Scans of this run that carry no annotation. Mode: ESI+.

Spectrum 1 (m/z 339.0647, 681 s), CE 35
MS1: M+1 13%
271.0952 ... 999

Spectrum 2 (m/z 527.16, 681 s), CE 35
203.0646 ... 29; 305.1417 ... 58; 347.2075 ... 599; 348.2391 ... 33; 365.2100 ... 999; 366.2387 ... 51; 390.8656 ... 153; 399.0037 ... 31; 400.8347 ... 243; 407.1702 ... 39;
410.9051 ... 77; 458.6819 ... 106; 467.2089 ... 398; 468.3671 ... 32; 480.7709 ... 104; 509.3199 ... 79; 519.2520 ... 31

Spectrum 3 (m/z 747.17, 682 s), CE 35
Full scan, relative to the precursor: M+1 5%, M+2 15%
429.2772 ... 32; 591.3011 ... 82; 630.8143 ... 20; 671.1382 ... 23; 688.7879 ... 66; 689.4434 ... 999; 700.8117 ... 25; 710.9090 ... 49

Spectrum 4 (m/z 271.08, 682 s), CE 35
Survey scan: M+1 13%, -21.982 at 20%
198.1375 ... 147; 199.9907 ... 53; 209.0802 ... 21; 225.0384 ... 37; 227.1547 ... 92; 253.0447 ... 999; 254.1274 ... 256

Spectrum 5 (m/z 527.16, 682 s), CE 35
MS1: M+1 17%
184.9410 ... 24; 203.0823 ... 22; 305.2235 ... 70; 347.1133 ... 576; 348.2578 ... 26; 365.1514 ... 999; 366.1701 ... 76; 390.7190 ... 69; 400.7596 ... 262; 407.1724 ... 27;
410.9111 ... 93; 458.7616 ... 130; 467.2432 ... 427; 468.2881 ... 40; 480.8157 ... 123; 509.2742 ... 104

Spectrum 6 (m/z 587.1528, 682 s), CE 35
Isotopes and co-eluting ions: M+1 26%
450.8519 ... 29; 460.8814 ... 73; 470.8908 ... 33; 519.1475 ... 999; 527.2184 ... 216; 528.2335 ... 106; 529.2715 ... 42; 541.3657 ... 23

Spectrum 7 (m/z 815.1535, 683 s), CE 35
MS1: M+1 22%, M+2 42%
328.8932 ... 136; 407.2104 ... 151; 465.1312 ... 124; 527.3826 ... 543; 577.0814 ... 143; 578.8602 ... 136; 658.8895 ... 128; 678.7466 ... 279; 688.6900 ... 814; 695.2410 ... 241;
697.2702 ... 112; 698.8749 ... 130; 734.5943 ... 114; 746.7505 ... 716; 747.6254 ... 215; 754.9970 ... 831; 757.0144 ... 999; 768.7220 ... 266; 769.8344 ... 174; 777.0428 ... 102;
780.9810 ... 162; 785.4020 ... 113

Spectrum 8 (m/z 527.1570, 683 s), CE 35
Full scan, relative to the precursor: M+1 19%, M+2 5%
305.1644 ... 60; 347.1760 ... 488; 348.2510 ... 25; 365.1536 ... 999; 366.1611 ... 72; 390.7923 ... 82; 398.7171 ... 27; 400.8522 ... 198; 407.3343 ... 29; 408.8451 ... 41;
410.7753 ... 60; 458.7458 ... 104; 467.2000 ... 418; 468.2953 ... 25; 480.7872 ... 70; 509.3147 ... 93

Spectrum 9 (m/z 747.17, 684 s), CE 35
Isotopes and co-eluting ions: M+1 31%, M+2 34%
591.3063 ... 97; 610.5765 ... 29; 620.8455 ... 23; 689.3116 ... 999; 711.2364 ... 23

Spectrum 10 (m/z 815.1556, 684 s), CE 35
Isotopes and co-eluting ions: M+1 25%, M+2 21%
465.1558 ... 60; 521.4027 ... 31; 562.3913 ... 51; 572.8646 ... 25; 577.3917 ... 39; 580.8732 ... 24; 582.8650 ... 48; 605.0347 ... 30; 610.6405 ... 23; 638.9782 ... 27;
649.4812 ... 21; 678.6821 ... 136; 686.6083 ... 122; 688.7648 ... 426; 689.4150 ... 39; 694.8848 ... 23; 696.7211 ... 82; 698.4753 ... 97; 746.5057 ... 999; 754.7813 ... 71;
756.5669 ... 93; 768.6804 ... 201

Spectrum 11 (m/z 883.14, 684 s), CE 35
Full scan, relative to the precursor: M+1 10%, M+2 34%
689.2938 ... 168; 717.1400 ... 76; 727.0580 ... 70; 746.5869 ... 113; 747.2936 ... 167; 749.2355 ... 430; 754.6776 ... 140; 756.7385 ... 361; 763.2437 ... 263; 764.6398 ... 133;
765.2745 ... 618; 767.0036 ... 446; 768.4540 ... 81; 798.7458 ... 90; 814.5192 ... 999; 824.9261 ... 147; 836.6088 ... 487; 837.3054 ... 217; 844.6741 ... 73; 846.7021 ... 206;
859.6511 ... 71; 860.3992 ... 88

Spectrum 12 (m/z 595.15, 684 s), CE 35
387.0103 ... 31; 429.2263 ... 55; 458.7939 ... 106; 466.7142 ... 47; 468.8135 ... 153; 476.8046 ... 38; 478.7001 ... 48; 488.9694 ... 146; 526.6402 ... 360; 527.2811 ... 999;
536.5316 ... 24; 549.0457 ... 302

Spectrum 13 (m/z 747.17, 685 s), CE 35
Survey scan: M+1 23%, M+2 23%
591.2758 ... 81; 678.4465 ... 39; 689.2621 ... 999; 711.1697 ... 38

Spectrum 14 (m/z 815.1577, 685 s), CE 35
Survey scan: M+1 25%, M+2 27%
578.7340 ... 80; 580.8922 ... 48; 620.7377 ... 62; 649.1039 ... 156; 662.8151 ... 36; 678.5541 ... 113; 680.7608 ... 36; 686.4591 ... 71; 687.9838 ... 95; 688.6693 ... 214;
689.3156 ... 227; 696.7902 ... 147; 698.5847 ... 310; 708.3586 ... 40; 730.5422 ... 84; 733.8472 ... 43; 746.4525 ... 999; 747.3015 ... 39; 756.6288 ... 205; 768.8904 ... 494;
778.8892 ... 88; 791.6328 ... 128

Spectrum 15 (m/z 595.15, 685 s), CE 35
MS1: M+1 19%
387.1395 ... 23; 429.3035 ... 46; 458.6857 ... 64; 466.6938 ... 26; 468.6943 ... 90; 476.8137 ... 36; 478.8745 ... 38; 489.0710 ... 105; 527.0705 ... 999; 549.0547 ... 209

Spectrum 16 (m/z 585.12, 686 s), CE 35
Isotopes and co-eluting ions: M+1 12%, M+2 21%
458.7225 ... 48; 527.2272 ... 999

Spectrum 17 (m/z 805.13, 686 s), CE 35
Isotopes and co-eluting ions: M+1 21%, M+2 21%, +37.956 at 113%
413.1375 ... 120; 506.4750 ... 90; 570.5375 ... 222; 662.6397 ... 78; 668.6255 ... 117; 669.9692 ... 129; 672.3044 ... 144; 678.5352 ... 448; 684.4568 ... 170; 686.4368 ... 183;
687.2088 ... 163; 688.4423 ... 597; 689.3588 ... 308; 720.6878 ... 176; 731.8400 ... 68; 736.4713 ... 999; 737.2153 ... 75; 744.7004 ... 316; 745.4891 ... 95; 746.4605 ... 335;
759.5087 ... 75; 781.9973 ... 122

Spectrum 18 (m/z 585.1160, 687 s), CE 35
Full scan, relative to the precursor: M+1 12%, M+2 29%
458.7692 ... 42; 516.6675 ... 89; 527.2184 ... 999

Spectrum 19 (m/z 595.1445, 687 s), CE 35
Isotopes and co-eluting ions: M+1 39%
387.0060 ... 27; 429.1886 ... 40; 458.7674 ... 39; 466.7068 ... 27; 468.6932 ... 54; 476.7596 ... 28; 478.8799 ... 37; 488.9665 ... 90; 527.1392 ... 999; 549.0370 ... 265

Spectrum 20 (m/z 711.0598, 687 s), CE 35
442.8594 ... 40; 468.8080 ... 36; 526.6531 ... 36; 527.3484 ... 68; 531.0489 ... 30; 545.0134 ... 608; 549.0391 ... 32; 574.6116 ... 259; 576.8056 ... 46; 578.7877 ... 29;
582.6976 ... 192; 584.6163 ... 699; 585.3483 ... 111; 590.7408 ... 70; 592.6535 ... 262; 594.8279 ... 286; 604.7821 ... 381; 642.6122 ... 999; 650.6745 ... 42; 652.7081 ... 53;
665.0026 ... 659; 674.6087 ... 73

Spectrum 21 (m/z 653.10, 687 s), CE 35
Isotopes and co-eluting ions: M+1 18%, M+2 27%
399.1295 ... 46; 406.6957 ... 56; 415.1424 ... 51; 419.1470 ... 66; 420.9836 ... 53; 487.0412 ... 200; 516.6650 ... 310; 518.9612 ... 53; 521.0494 ... 95; 524.7291 ... 113;
526.6342 ... 398; 527.3497 ... 855; 534.5557 ... 110; 535.8691 ... 97; 536.7960 ... 180; 546.7106 ... 121; 579.1134 ... 38; 584.6547 ... 711; 594.5584 ... 85; 606.4117 ... 81;
607.0471 ... 999; 614.5641 ... 45

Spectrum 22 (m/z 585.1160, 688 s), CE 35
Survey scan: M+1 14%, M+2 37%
458.6964 ... 32; 516.6514 ... 71; 527.2552 ... 999

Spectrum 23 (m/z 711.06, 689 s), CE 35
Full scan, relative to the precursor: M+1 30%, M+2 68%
545.0938 ... 222; 549.2834 ... 36; 574.7713 ... 316; 576.8595 ... 146; 578.7991 ... 113; 582.7222 ... 308; 584.6149 ... 791; 590.6843 ... 118; 591.3813 ... 36; 592.1245 ... 40;
592.8017 ... 297; 594.6896 ... 488; 604.8464 ... 98; 626.6659 ... 95; 642.0740 ... 42; 642.6844 ... 999; 650.8469 ... 33; 652.4658 ... 100; 653.1023 ... 41; 664.7816 ... 188;
672.7220 ... 36; 674.5473 ... 40

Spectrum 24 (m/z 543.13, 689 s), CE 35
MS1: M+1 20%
280.1566 ... 52; 285.1647 ... 38; 288.1557 ... 88; 308.9515 ... 25; 338.8391 ... 32; 365.1592 ... 49; 400.8323 ... 30; 406.7018 ... 392; 411.1613 ... 43; 414.8286 ... 315;
416.7166 ... 999; 423.0123 ... 113; 424.7620 ... 325; 426.3253 ... 53; 426.9307 ... 231; 458.9559 ... 25; 474.6739 ... 571; 475.5615 ... 36; 482.7003 ... 59; 484.7621 ... 22;
496.7349 ... 108; 512.1946 ... 45

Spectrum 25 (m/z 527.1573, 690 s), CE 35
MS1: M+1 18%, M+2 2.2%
203.0755 ... 30; 305.2073 ... 43; 347.1937 ... 585; 348.2295 ... 152; 365.1771 ... 999; 366.2427 ... 232; 467.2162 ... 353; 468.2281 ... 138; 509.2842 ... 115; 510.3089 ... 47

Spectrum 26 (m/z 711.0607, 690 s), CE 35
267.0422 ... 38; 362.7429 ... 33; 476.6776 ... 34; 516.8744 ... 39; 547.3274 ... 59; 558.6078 ... 45; 563.1580 ... 39; 574.6456 ... 224; 576.6715 ... 34; 578.5862 ... 95;
579.2026 ... 52; 582.5811 ... 235; 584.6115 ... 508; 590.4274 ... 105; 592.6572 ... 422; 594.1487 ... 101; 594.8148 ... 512; 626.6340 ... 53; 636.5527 ... 41; 642.6196 ... 999;
652.6058 ... 71; 664.8201 ... 72

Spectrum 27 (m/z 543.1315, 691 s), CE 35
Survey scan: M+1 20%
198.8230 ... 37; 267.9161 ... 38; 277.2683 ... 43; 280.2557 ... 70; 285.1717 ... 63; 288.1298 ... 39; 333.0157 ... 40; 365.1636 ... 165; 379.3511 ... 92; 406.8177 ... 153;
414.8800 ... 209; 416.7917 ... 999; 422.9363 ... 153; 424.9747 ... 266; 426.2582 ... 38; 426.8644 ... 283; 427.8461 ... 53; 468.8273 ... 34; 474.7113 ... 507; 497.0178 ... 85;
512.2401 ... 328; 513.1541 ... 159

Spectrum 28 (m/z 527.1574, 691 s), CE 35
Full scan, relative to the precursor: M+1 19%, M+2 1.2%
203.0612 ... 26; 305.2169 ... 58; 347.1495 ... 680; 348.1401 ... 94; 365.1548 ... 999; 366.2563 ... 147; 407.2286 ... 34; 467.2441 ... 371; 468.2758 ... 86; 509.2405 ... 120;
510.1945 ... 35

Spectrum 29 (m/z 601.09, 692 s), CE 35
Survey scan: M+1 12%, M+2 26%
365.1476 ... 30; 482.7487 ... 25; 484.8148 ... 22; 527.3474 ... 999; 532.6086 ... 114; 543.1655 ... 366

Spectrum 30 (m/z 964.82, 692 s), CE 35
527.3070 ... 197; 562.5867 ... 257; 622.9407 ... 213; 716.9337 ... 163; 732.1320 ... 188; 806.7466 ... 211; 807.8386 ... 651; 808.9636 ... 484; 822.4145 ... 144; 828.5010 ... 559;
832.8576 ... 323; 838.5049 ... 636; 846.8680 ... 206; 848.2715 ... 316; 858.7314 ... 327; 887.6711 ... 164; 888.9561 ... 160; 890.5158 ... 197; 896.6220 ... 999; 898.2637 ... 162;
906.7804 ... 232; 918.6522 ... 385

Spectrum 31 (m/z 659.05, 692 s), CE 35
403.2670 ... 23; 404.2906 ... 35; 423.1036 ... 41; 425.2830 ... 41; 522.5721 ... 37; 527.2748 ... 999; 530.7098 ... 25; 532.6621 ... 81; 540.7713 ... 38; 543.2300 ... 460;
585.0629 ... 23; 590.6605 ... 144; 612.6768 ... 27; 628.4201 ... 158; 629.5732 ... 45

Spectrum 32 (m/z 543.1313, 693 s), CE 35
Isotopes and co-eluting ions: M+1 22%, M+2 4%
198.9879 ... 88; 280.2816 ... 185; 285.0724 ... 215; 288.1216 ... 161; 365.1023 ... 129; 367.4201 ... 41; 379.2721 ... 120; 395.1392 ... 229; 396.1261 ... 34; 406.7896 ... 92;
416.8459 ... 350; 423.2013 ... 371; 424.9946 ... 600; 426.8930 ... 176; 446.8915 ... 42; 453.8922 ... 66; 468.9084 ... 57; 474.7526 ... 250; 483.1810 ... 41; 507.0809 ... 59;
512.1839 ... 999; 513.3504 ... 177

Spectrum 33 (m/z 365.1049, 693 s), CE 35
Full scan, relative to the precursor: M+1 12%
165.0666 ... 26; 184.9717 ... 62; 191.1171 ... 37; 203.0861 ... 999; 223.1803 ... 174; 238.8719 ... 81; 245.1059 ... 127; 249.0125 ... 85; 275.1714 ... 22; 305.0363 ... 824;
306.1568 ... 999; 306.9891 ... 90; 333.2563 ... 36; 334.3880 ... 56; 335.3027 ... 21; 347.1714 ... 337

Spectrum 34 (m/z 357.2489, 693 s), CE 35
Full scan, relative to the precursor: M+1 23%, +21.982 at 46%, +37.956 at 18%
142.0820 ... 33; 151.9226 ... 68; 169.9267 ... 63; 229.1716 ... 999; 258.2905 ... 102; 280.3159 ... 58; 298.2132 ... 376; 339.2481 ... 23

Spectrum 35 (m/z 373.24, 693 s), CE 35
245.1824 ... 86; 314.2931 ... 126; 343.2567 ... 999

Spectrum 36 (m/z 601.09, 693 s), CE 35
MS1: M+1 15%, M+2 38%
365.2584 ... 39; 527.2248 ... 999; 532.5874 ... 21; 543.2520 ... 341

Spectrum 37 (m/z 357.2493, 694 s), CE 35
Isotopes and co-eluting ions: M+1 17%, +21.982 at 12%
124.0289 ... 30; 141.9942 ... 39; 151.9735 ... 32; 169.9254 ... 50; 229.1479 ... 999; 258.2042 ... 73; 298.2431 ... 320; 339.3724 ... 29

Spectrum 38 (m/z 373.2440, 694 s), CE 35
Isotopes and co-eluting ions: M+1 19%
245.2198 ... 75; 314.2718 ... 123; 343.2314 ... 999

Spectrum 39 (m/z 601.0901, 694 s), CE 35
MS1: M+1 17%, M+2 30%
365.1965 ... 31; 527.2286 ... 999; 543.2161 ... 329

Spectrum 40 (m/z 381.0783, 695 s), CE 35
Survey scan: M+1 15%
170.0471 ... 41; 178.1784 ... 31; 190.8397 ... 51; 207.0633 ... 289; 219.0150 ... 94; 223.8104 ... 60; 254.9264 ... 128; 264.9099 ... 450; 291.3169 ... 115; 293.0669 ... 43;
312.8213 ... 29; 320.0968 ... 140; 321.2398 ... 999; 323.3578 ... 56; 344.2989 ... 21

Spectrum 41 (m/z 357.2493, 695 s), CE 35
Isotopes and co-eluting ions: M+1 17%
124.0260 ... 27; 141.8985 ... 49; 151.9080 ... 46; 170.0267 ... 50; 215.1232 ... 22; 229.1989 ... 999; 258.2264 ... 113; 280.2388 ... 34; 298.2132 ... 376; 339.3632 ... 24

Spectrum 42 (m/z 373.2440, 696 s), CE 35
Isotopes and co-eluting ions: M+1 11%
245.2781 ... 69; 314.2141 ... 118; 343.3155 ... 999

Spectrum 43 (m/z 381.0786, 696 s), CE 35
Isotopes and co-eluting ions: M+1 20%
219.1750 ... 98; 235.0089 ... 238; 244.0921 ... 48; 265.0890 ... 446; 291.1494 ... 261; 321.2516 ... 999; 322.3140 ... 491; 323.0653 ... 194; 351.2769 ... 36; 364.2705 ... 285;
372.2102 ... 713

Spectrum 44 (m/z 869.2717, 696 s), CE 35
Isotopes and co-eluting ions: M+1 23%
268.2448 ... 164; 279.7611 ... 87; 527.6096 ... 999; 542.9730 ... 117; 544.3065 ... 189; 548.8935 ... 443; 557.1909 ... 161; 616.8387 ... 61; 689.3093 ... 238; 691.5024 ... 83;
711.1207 ... 90; 712.8244 ... 643; 713.6034 ... 179; 736.9454 ... 307; 742.5371 ... 66; 749.2032 ... 423; 751.6060 ... 196; 770.0838 ... 212; 808.8422 ... 49; 811.1702 ... 100;
831.0433 ... 39; 833.0322 ... 88

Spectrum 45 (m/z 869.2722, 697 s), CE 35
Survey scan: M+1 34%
364.9563 ... 63; 417.3951 ... 45; 509.8838 ... 32; 527.3458 ... 999; 528.3294 ... 228; 544.2297 ... 131; 587.1363 ... 53; 591.4404 ... 85; 601.1125 ... 63; 698.9776 ... 61;
706.2692 ... 155; 707.1998 ... 38; 710.2214 ... 131; 710.9387 ... 118; 712.1395 ... 40; 713.0486 ... 249; 734.6979 ... 60; 744.4772 ... 64; 797.3566 ... 33; 832.5895 ... 80;
833.2464 ... 106; 851.1353 ... 40

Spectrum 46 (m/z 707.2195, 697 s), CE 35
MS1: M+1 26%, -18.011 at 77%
363.9894 ... 25; 365.2009 ... 999

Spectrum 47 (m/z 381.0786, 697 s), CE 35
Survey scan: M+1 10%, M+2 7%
158.9945 ... 557; 235.1475 ... 181; 362.7584 ... 223; 364.2589 ... 999

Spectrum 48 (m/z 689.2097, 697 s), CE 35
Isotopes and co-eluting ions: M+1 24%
305.1010 ... 27; 347.2225 ... 365; 365.1733 ... 436; 467.2323 ... 63; 509.2470 ... 836; 510.1893 ... 26; 527.2448 ... 999; 528.3271 ... 41; 569.3381 ... 54; 629.3141 ... 692;
630.4789 ... 53; 671.3325 ... 214

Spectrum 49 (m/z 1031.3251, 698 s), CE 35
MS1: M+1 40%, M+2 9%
347.1721 ... 24; 479.9731 ... 38; 527.2623 ... 999; 543.3902 ... 23; 569.6276 ... 50; 706.4131 ... 40; 845.9032 ... 31; 957.2427 ... 34; 985.7191 ... 51; 995.2037 ... 38

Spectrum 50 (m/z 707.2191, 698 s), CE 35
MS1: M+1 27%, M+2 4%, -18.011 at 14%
365.1754 ... 999

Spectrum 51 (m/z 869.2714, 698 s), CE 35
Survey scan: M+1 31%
527.2693 ... 999; 543.4356 ... 53; 669.2367 ... 36; 706.3571 ... 25; 707.4639 ... 45; 744.0412 ... 23; 809.1368 ... 27

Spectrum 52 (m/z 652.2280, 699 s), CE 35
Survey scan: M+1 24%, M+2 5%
325.0944 ... 223; 486.3372 ... 32; 487.0513 ... 52; 527.2717 ... 999

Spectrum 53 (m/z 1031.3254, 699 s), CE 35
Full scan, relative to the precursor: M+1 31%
467.5322 ... 40; 527.3276 ... 999; 690.5493 ... 32; 700.4583 ... 59; 707.3383 ... 52; 753.2871 ... 21; 869.2850 ... 23; 971.4382 ... 74

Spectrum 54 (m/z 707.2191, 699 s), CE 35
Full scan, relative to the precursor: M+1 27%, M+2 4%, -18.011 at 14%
365.1414 ... 999

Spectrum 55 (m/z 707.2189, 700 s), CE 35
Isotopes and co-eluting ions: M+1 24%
365.1682 ... 999

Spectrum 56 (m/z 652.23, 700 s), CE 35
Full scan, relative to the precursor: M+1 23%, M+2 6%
310.0293 ... 30; 325.0771 ... 257; 486.9374 ... 55; 527.3226 ... 999; 634.1625 ... 58

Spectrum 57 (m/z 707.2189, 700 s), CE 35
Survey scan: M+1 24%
365.1699 ... 999; 366.2687 ... 55

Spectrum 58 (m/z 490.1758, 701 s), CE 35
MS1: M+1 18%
147.9044 ... 325; 365.1724 ... 999

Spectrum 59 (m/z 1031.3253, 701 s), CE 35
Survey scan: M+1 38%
365.3327 ... 42; 527.2600 ... 999; 830.1448 ... 60; 851.3602 ... 55; 867.3706 ... 50; 869.4352 ... 162; 911.1384 ... 22

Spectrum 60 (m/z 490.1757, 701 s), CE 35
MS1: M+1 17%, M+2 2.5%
147.9440 ... 548; 365.2486 ... 999

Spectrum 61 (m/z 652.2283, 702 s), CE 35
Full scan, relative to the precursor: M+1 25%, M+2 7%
289.0419 ... 44; 325.0297 ... 434; 486.8808 ... 55; 527.2321 ... 999; 633.9925 ... 52

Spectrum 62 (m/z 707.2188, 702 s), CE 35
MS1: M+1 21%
365.2831 ... 999; 366.2422 ... 59

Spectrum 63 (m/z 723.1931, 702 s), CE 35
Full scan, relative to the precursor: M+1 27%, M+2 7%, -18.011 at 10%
275.0232 ... 306; 376.4276 ... 248; 565.4152 ... 999; 583.7261 ... 516; 602.4432 ... 448; 705.6623 ... 556

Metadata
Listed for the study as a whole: food metagenome, blank sample
Mass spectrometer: LTQ-FT (Thermo Fisher Scientific)
Run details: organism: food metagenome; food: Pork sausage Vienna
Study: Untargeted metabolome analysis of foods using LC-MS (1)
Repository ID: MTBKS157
